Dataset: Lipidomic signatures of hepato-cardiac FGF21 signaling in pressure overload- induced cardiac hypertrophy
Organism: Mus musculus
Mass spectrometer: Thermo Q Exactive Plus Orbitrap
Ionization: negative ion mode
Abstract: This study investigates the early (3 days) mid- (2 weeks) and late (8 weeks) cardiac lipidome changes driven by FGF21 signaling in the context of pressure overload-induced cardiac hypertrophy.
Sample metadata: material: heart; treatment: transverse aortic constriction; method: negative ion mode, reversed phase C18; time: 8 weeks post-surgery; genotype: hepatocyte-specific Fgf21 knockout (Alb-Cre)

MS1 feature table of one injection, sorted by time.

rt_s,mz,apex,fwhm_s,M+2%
812,713.621,1.3e5,10,-
812,861.594,8.4e4,6,-
812,214.098,7.8e4,17,-
812,577.032,7.3e4,6,-
812,579.028,7.0e4,28,-
812,710.651,6.3e4,14,-
812,353.005,6.2e4,76,-
814,835.648,3.4e5,6,32
814,877.703,3.0e5,5,-
814,994.607,2.4e5,6,-
814,993.608,1.4e5,5,-
814,823.625,8.3e4,5,-
814,743.636,8.2e4,6,-
814,435.028,7.6e4,13,-
814,369.036,7.5e4,39,-
814,565.049,7.3e4,80,-
814,527.035,7.1e4,42,-
814,1006.730,7.0e4,5,-
814,695.505,6.9e4,7,-
814,1046.864,6.5e4,14,-
814,627.552,6.2e4,15,-
814,224.998,5.9e4,19,-
814,637.590,3.0e5,10,-
814,824.618,1.5e5,5,-
814,874.655,1.4e5,10,-
814,654.580,1.3e5,9,-
814,751.567,1.0e5,9,-
815,218.877,1.0e5,19,-
815,397.031,6.7e4,43,-
816,652.589,4.0e5,4,-
818,806.608,3.9e5,5,-
818,210.848,1.7e5,9,-
819,727.622,9.2e4,4,-
819,369.000,6.9e4,35,-
819,661.032,6.1e4,19,-
820,1050.755,3.4e5,5,26
820,199.850,2.6e5,15,-
820,710.631,2.2e5,5,-
820,330.858,1.5e5,15,-
820,176.858,1.3e5,12,-
820,190.858,1.3e5,13,-
820,304.866,7.0e4,14,-
820,298.996,5.9e4,16,-
820,247.824,5.9e4,13,-
821,217.878,4.0e5,13,-
821,1056.745,1.3e5,4,-
821,249.892,1.1e5,13,-
821,192.855,8.5e4,12,-
821,173.881,6.9e4,13,-
821,341.885,6.4e4,5,-
821,182.987,5.9e4,31,-
822,820.645,2.5e5,8,-
822,846.660,1.7e5,8,-
822,786.603,1.4e5,5,-
823,808.624,1.6e5,5,-
823,701.606,1.2e5,5,-
823,197.807,6.9e4,12,-
824,684.616,2.7e5,6,-
824,333.857,1.6e5,15,-
824,219.875,1.2e5,13,-
824,1074.754,1.0e5,4,-
824,197.851,9.0e4,13,-
824,859.664,3.8e5,2,-
824,242.906,2.9e5,17,-
824,171.884,2.5e5,12,-
824,956.652,1.6e5,3,-
824,782.609,1.1e5,5,-
824,195.854,7.4e4,11,-
825,874.700,3.5e5,3,-
825,832.626,1.4e5,5,-
825,218.877,1.4e5,9,-
825,200.850,6.8e4,14,-
826,176.858,1.6e5,5,-
826,1055.735,9.4e4,4,-
826,212.997,7.1e4,13,-
827,847.692,3.4e5,5,18
827,806.608,2.1e5,4,-
827,893.669,1.9e5,3,-
827,1018.743,1.9e5,4,-
827,668.577,1.2e5,3,-
827,900.672,1.1e5,5,-
827,533.043,6.3e4,48,-
828,792.583,2.7e5,4,-
828,836.619,1.1e5,4,-
828,962.688,1.1e5,5,-
828,216.853,7.9e4,60,-
828,212.910,7.8e4,73,-
828,269.002,6.4e4,20,-
828,601.031,6.1e4,6,-
828,425.026,6.0e4,4,-
828,218.877,8.8e4,3,-
828,197.906,6.9e4,13,-
829,885.708,2.1e5,5,-
829,527.035,7.3e4,10,-
830,861.595,8.2e4,9,-
830,723.536,7.6e4,14,-
831,973.670,3.9e5,7,24
831,849.664,3.8e5,6,26
831,799.674,3.2e5,5,-
831,758.608,2.2e5,6,-
831,1008.622,2.0e5,6,26
831,927.680,2.0e5,6,-
831,746.615,1.3e5,14,-
831,1007.623,1.3e5,6,-
831,781.615,1.1e5,4,-
831,212.997,8.8e4,15,-
831,627.552,7.7e4,11,-
831,231.005,6.6e4,62,-
832,1008.744,3.5e5,5,18
832,808.624,1.7e5,5,-
832,259.001,1.1e5,77,-
832,230.988,7.3e4,39,-
832,207.004,7.3e4,62,-
832,1139.878,6.8e4,5,-
832,433.049,6.7e4,25,-
832,453.019,6.5e4,20,-
832,569.024,6.4e4,35,-
832,367.004,6.4e4,10,-
832,638.594,6.2e4,7,-
832,483.046,6.2e4,37,-
832,255.006,6.1e4,19,-
832,581.044,6.1e4,7,-
833,1100.770,3.8e5,4,22
833,782.608,1.6e5,3,-
833,862.654,1.4e5,7,-
833,279.172,1.2e5,15,-
833,291.008,1.2e5,84,-
833,889.675,1.1e5,12,-
833,419.033,1.1e5,23,-
833,1034.760,1.1e5,7,-
833,383.016,1.0e5,120,-
833,218.877,9.2e4,7,-
833,357.000,7.2e4,43,-
833,267.006,7.2e4,221,-
833,1479.956,6.9e4,7,-
833,358.996,6.9e4,4,-
833,641.045,6.6e4,20,-
833,549.038,6.5e4,18,-
833,401.043,6.2e4,25,-
833,207.113,6.2e4,19,-
833,509.045,6.0e4,10,-
834,749.589,3.0e5,3,-
834,874.635,1.9e5,3,-
834,257.005,8.0e4,114,-
834,365.025,7.9e4,64,-
834,385.031,6.2e4,16,-
834,800.664,6.2e4,6,-
835,429.037,7.6e4,17,-
835,245.004,7.3e4,16,-
836,888.672,1.9e5,12,-
837,182.987,6.8e4,19,-
838,682.592,3.1e5,3,-
838,938.687,7.4e4,4,-
838,367.021,5.9e4,43,-
839,218.877,1.2e5,9,-
839,698.631,1.2e5,5,-
839,233.930,1.1e5,87,-
839,621.038,6.9e4,35,-
839,627.029,6.8e4,37,-
839,495.029,6.8e4,26,-
839,160.973,6.7e4,60,-
839,385.012,5.9e4,14,-
839,395.016,5.9e4,8,-
840,206.942,3.1e5,92,-
840,156.980,1.2e5,76,-
840,826.635,9.3e4,5,-
840,784.623,7.7e4,4,-
840,336.994,6.7e4,6,-
840,619.022,6.7e4,16,-
840,1033.749,6.7e4,4,-
840,169.007,6.1e4,50,-
841,1076.770,2.1e5,5,39
841,970.667,2.0e5,4,-
841,232.930,7.2e4,80,-
841,577.032,6.8e4,26,-
842,155.886,2.4e5,103,-
842,800.619,1.7e5,5,-
843,199.850,2.3e5,5,-
843,649.033,6.1e4,11,-
843,850.635,3.0e5,5,-
843,914.687,2.8e5,8,23
843,176.858,1.9e5,18,-
844,236.930,2.1e5,62,-
844,1002.755,8.1e4,6,-
844,413.006,5.9e4,34,-
845,806.599,2.7e5,4,-
845,1057.750,2.0e5,4,-
845,862.712,1.9e5,6,-
845,245.004,6.8e4,6,-
845,332.999,6.8e4,45,-
846,188.887,3.8e5,91,-
846,1084.775,1.1e5,4,-
847,210.848,1.7e5,15,-
848,244.823,3.7e5,56,-
848,199.850,2.7e5,10,-
848,176.858,1.6e5,10,-
848,857.677,6.7e4,13,-
848,445.032,6.2e4,21,-
848,984.744,2.9e5,4,-
848,826.635,1.6e5,4,-
848,176.887,9.6e4,51,-
848,200.850,7.2e4,47,-
849,890.699,1.0e5,5,-
850,333.857,1.7e5,56,-
850,330.858,1.6e5,25,-
850,332.856,1.1e5,56,-
850,647.053,6.3e4,25,-
850,186.887,2.1e5,89,-
850,694.637,1.7e5,3,-
852,668.621,1.8e5,3,-
853,1125.849,1.0e5,6,-
853,557.026,6.5e4,19,-
853,1011.873,1.8e5,6,-
853,1028.864,1.3e5,6,-
854,235.931,8.2e4,43,-
855,712.647,2.7e5,4,-
855,706.637,2.2e5,4,-
855,234.929,1.2e5,93,-
855,729.637,1.1e5,3,-
855,235.000,7.6e4,27,-
855,723.627,7.0e4,3,-
855,395.016,6.5e4,9,-
855,657.057,6.3e4,62,-
856,784.624,9.0e4,7,-
856,289.012,8.1e4,58,-
856,381.020,6.4e4,22,-
856,177.908,6.2e4,9,-
856,794.598,3.5e5,4,-
856,670.592,2.9e5,4,38
856,210.848,1.7e5,3,-
856,258.901,1.6e5,48,-
856,870.705,7.7e4,3,-
856,758.608,6.8e4,3,-
857,187.888,3.5e5,106,-
857,174.887,6.3e4,41,-
857,421.012,6.1e4,18,-
858,176.858,1.7e5,14,-
858,1004.771,1.4e5,5,-
858,986.760,6.0e4,5,-
858,301.012,6.0e4,12,-
858,219.875,3.7e5,6,-
858,1036.775,3.6e5,7,25
858,197.851,3.2e5,6,-
858,192.855,3.2e5,5,-
858,161.912,3.1e5,7,-
858,195.854,2.9e5,6,-
858,170.832,2.4e5,5,-
858,201.858,2.1e5,54,-
858,168.835,1.9e5,5,-
858,218.877,1.8e5,37,-
858,153.867,1.7e5,5,-
858,172.829,1.4e5,5,-
858,473.283,1.4e5,6,-
858,1310.122,1.3e5,5,-
858,293.180,1.3e5,48,-
858,351.009,1.1e5,36,-
858,371.015,1.1e5,18,-
858,208.848,1.0e5,16,-
858,219.832,9.2e4,6,-
858,308.998,8.6e4,103,-
858,224.871,8.2e4,8,-
858,547.022,8.1e4,368,-
858,223.108,7.9e4,10,-
858,509.024,7.4e4,17,-
858,304.866,7.3e4,43,-
858,319.003,6.9e4,114,-
858,247.109,6.8e4,14,-
858,335.014,6.6e4,11,-
858,284.998,6.5e4,19,-
858,485.025,6.4e4,30,-
858,174.998,6.3e4,9,-
858,152.910,6.3e4,35,-
860,637.590,2.4e5,5,-
860,173.881,2.3e5,5,-
860,249.892,1.7e5,13,-
860,165.836,1.4e5,6,-
860,155.864,1.0e5,5,-
860,197.906,9.6e4,25,-
860,152.996,9.4e4,13,-
860,212.997,8.0e4,20,-
860,247.899,7.9e4,18,-
860,222.874,7.6e4,12,-
860,173.100,7.1e4,17,-
860,247.824,6.8e4,52,-
860,397.031,6.6e4,30,-
860,353.216,6.5e4,21,-
860,533.043,6.5e4,47,-
860,461.044,6.4e4,11,-
860,559.022,6.2e4,24,-
861,601.031,8.1e4,114,-
861,235.844,6.2e4,5,-
861,177.888,6.0e4,93,-
861,513.036,6.0e4,12,-
863,1035.766,1.1e5,8,-
864,172.889,8.9e4,74,-
864,202.857,6.5e4,37,-
865,208.848,9.5e4,13,-
865,180.972,5.9e4,44,-
866,336.856,2.9e5,56,-
866,206.972,1.1e5,51,-
866,243.824,3.9e5,56,-
866,164.894,3.4e5,29,-
866,200.939,3.2e5,85,-
866,222.878,2.8e5,89,-
866,338.858,1.3e5,43,-
866,887.724,1.2e5,7,-
866,224.880,1.1e5,87,-
866,206.988,6.4e4,14,-
866,581.044,5.9e4,22,-
867,242.823,2.3e5,55,-
867,1004.771,2.3e5,5,25
867,890.688,9.9e4,7,-
868,779.600,4.0e5,5,12
868,916.703,1.1e5,9,-
868,245.004,6.5e4,12,-
869,453.018,6.6e4,23,-
869,180.889,6.5e4,65,-
870,238.932,7.8e4,95,-
870,334.856,2.1e5,54,-
870,1031.789,7.5e4,5,-
872,178.887,1.6e5,85,-
873,684.608,3.5e5,4,27
873,828.650,2.0e5,4,-
873,230.931,1.1e5,23,-
873,980.771,9.4e4,5,-
873,451.039,9.0e4,33,-
873,410.163,6.6e4,12,-
873,385.031,6.6e4,8,-
873,449.007,6.4e4,5,-
873,589.032,6.0e4,16,-
873,312.168,5.9e4,39,-
874,203.940,3.2e5,85,-
874,551.034,7.6e4,299,-
874,491.035,6.4e4,7,-
875,335.857,1.2e5,73,-
875,245.004,6.2e4,3,-
875,271.021,6.1e4,42,-
875,1038.792,1.5e5,6,-
875,391.003,6.7e4,26,-
875,631.042,6.7e4,8,-
875,379.021,6.3e4,4,-
875,659.036,6.0e4,41,-
876,1493.951,2.1e5,4,47
876,531.027,6.0e4,4,-
879,771.480,8.6e4,5,-
879,427.021,6.8e4,10,-
880,230.988,6.2e4,13,-
881,245.004,7.8e4,27,-
881,347.014,6.4e4,68,-
881,609.558,1.7e5,13,-
881,449.024,6.9e4,33,-
881,1011.765,6.0e4,6,-
883,204.878,3.6e5,6,-
883,1056.802,3.6e5,5,31
883,195.810,2.0e5,5,-
883,172.829,1.6e5,5,-
883,247.899,1.0e5,5,-
883,194.853,6.4e4,5,-
884,201.879,4.0e5,5,-
884,179.856,3.8e5,7,-
884,192.855,3.8e5,5,-
884,180.855,3.7e5,7,-
884,161.912,3.4e5,5,-
884,170.832,3.3e5,5,-
884,240.825,3.3e5,57,-
884,197.851,2.9e5,5,-
884,206.878,2.8e5,5,-
884,696.652,2.7e5,5,-
884,199.850,2.6e5,5,-
884,195.854,2.6e5,4,-
884,214.846,2.6e5,9,-
884,248.826,2.5e5,54,-
884,163.839,2.5e5,4,-
884,208.848,2.5e5,8,-
884,184.858,2.4e5,5,-
884,150.888,2.4e5,11,-
884,209.880,2.2e5,6,-
884,203.877,2.0e5,7,-
884,178.855,2.0e5,7,-
884,197.807,2.0e5,6,-
884,168.835,1.9e5,5,-
884,165.836,1.9e5,4,-
884,173.881,1.9e5,5,-
884,410.163,1.8e5,4,-
884,181.856,1.8e5,7,-
884,239.868,1.5e5,5,-
884,218.875,1.4e5,5,-
884,153.867,1.4e5,5,-
884,220.873,1.3e5,4,-
884,210.846,1.2e5,6,-
884,236.869,1.1e5,5,-
884,234.820,1.0e5,5,-
884,237.868,9.6e4,4,-
884,189.861,9.5e4,4,-
884,199.804,9.2e4,7,-
884,1082.817,9.2e4,4,-
884,396.147,9.2e4,5,-
884,173.100,8.9e4,5,-
884,197.906,8.4e4,4,-
884,233.869,8.1e4,4,-
